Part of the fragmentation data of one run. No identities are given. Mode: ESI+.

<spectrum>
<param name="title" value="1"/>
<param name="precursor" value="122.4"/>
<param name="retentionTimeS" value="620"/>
<masses>110.6 101.8 109.9 80.8 122.2 103.8 108.5 78.9</masses>
<heights>100.0 82.0 10.4 5.9 5.0 2.1 1.5 1.2</heights>
</spectrum>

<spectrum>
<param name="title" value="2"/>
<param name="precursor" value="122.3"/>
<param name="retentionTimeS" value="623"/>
<masses>110.7 101.9 80.9 110.1 103.9 122.1 104.8 90.0 78.8 94.0 106.9 107.9 95.0</masses>
<heights>100.0 99.7 39.0 32.5 14.1 11.5 10.9 3.8 3.4 1.8 1.6 1.2 1.2</heights>
</spectrum>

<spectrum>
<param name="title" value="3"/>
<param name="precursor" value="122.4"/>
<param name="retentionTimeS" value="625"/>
<masses>101.9 110.8 110.1 80.8 122.3 103.9 104.9 109.1</masses>
<heights>100.0 84.8 22.4 8.0 5.9 2.2 1.5 1.3</heights>
</spectrum>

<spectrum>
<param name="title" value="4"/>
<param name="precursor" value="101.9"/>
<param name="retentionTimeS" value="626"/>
<masses>90.3 99.3 101.9 81.5</masses>
<heights>100.0 54.9 3.7 1.6</heights>
</spectrum>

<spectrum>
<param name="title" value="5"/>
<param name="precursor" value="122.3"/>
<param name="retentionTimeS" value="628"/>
<masses>101.9 110.7 110.0 80.7 122.1 103.9 104.9 90.0 119.1 111.9 93.9 78.8 89.3</masses>
<heights>100.0 99.3 33.8 27.0 13.7 9.7 7.2 4.1 2.4 2.1 1.6 1.3 1.2</heights>
</spectrum>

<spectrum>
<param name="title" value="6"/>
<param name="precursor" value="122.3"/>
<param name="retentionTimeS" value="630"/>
<masses>101.9 110.8 110.1 80.8 104.0 122.1 104.9 118.9 78.9 119.7 89.9</masses>
<heights>100.0 83.8 42.9 17.3 8.1 8.0 3.8 2.5 2.0 1.5 1.1</heights>
</spectrum>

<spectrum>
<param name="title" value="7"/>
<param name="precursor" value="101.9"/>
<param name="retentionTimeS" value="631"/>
<masses>90.3 99.3 102.0</masses>
<heights>100.0 74.5 4.9</heights>
</spectrum>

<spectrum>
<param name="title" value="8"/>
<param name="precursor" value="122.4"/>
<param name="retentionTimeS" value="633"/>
<masses>101.8 110.8 110.2 80.7 122.2 103.9 104.9 118.9</masses>
<heights>100.0 97.9 32.2 11.1 8.3 2.9 2.1 1.2</heights>
</spectrum>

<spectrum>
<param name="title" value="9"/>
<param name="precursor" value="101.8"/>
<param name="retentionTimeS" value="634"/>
<masses>90.3 99.2 81.4</masses>
<heights>100.0 45.3 6.9</heights>
</spectrum>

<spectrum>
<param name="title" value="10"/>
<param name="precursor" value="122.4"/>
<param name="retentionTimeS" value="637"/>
<masses>110.7 101.9 80.8 109.9 122.1 104.0 119.1 105.0 90.0</masses>
<heights>100.0 83.1 11.0 8.5 7.2 3.3 2.6 1.8 1.1</heights>
</spectrum>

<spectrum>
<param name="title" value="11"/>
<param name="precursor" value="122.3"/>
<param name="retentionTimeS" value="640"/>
<masses>101.9 110.8 110.1 80.8 104.0 122.2 119.0 104.9 90.0 106.8</masses>
<heights>100.0 96.4 32.9 10.4 8.2 8.0 3.3 2.8 1.3 1.1</heights>
</spectrum>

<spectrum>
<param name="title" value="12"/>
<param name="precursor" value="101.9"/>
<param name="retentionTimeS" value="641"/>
<masses>90.4 99.1 81.4 101.8 99.7</masses>
<heights>100.0 39.2 4.3 4.2 1.4</heights>
</spectrum>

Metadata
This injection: run type: standard; material: 6,8-diprenylgenistein
Dataset: Cudrania Other Instrument
Tags: Cudrania
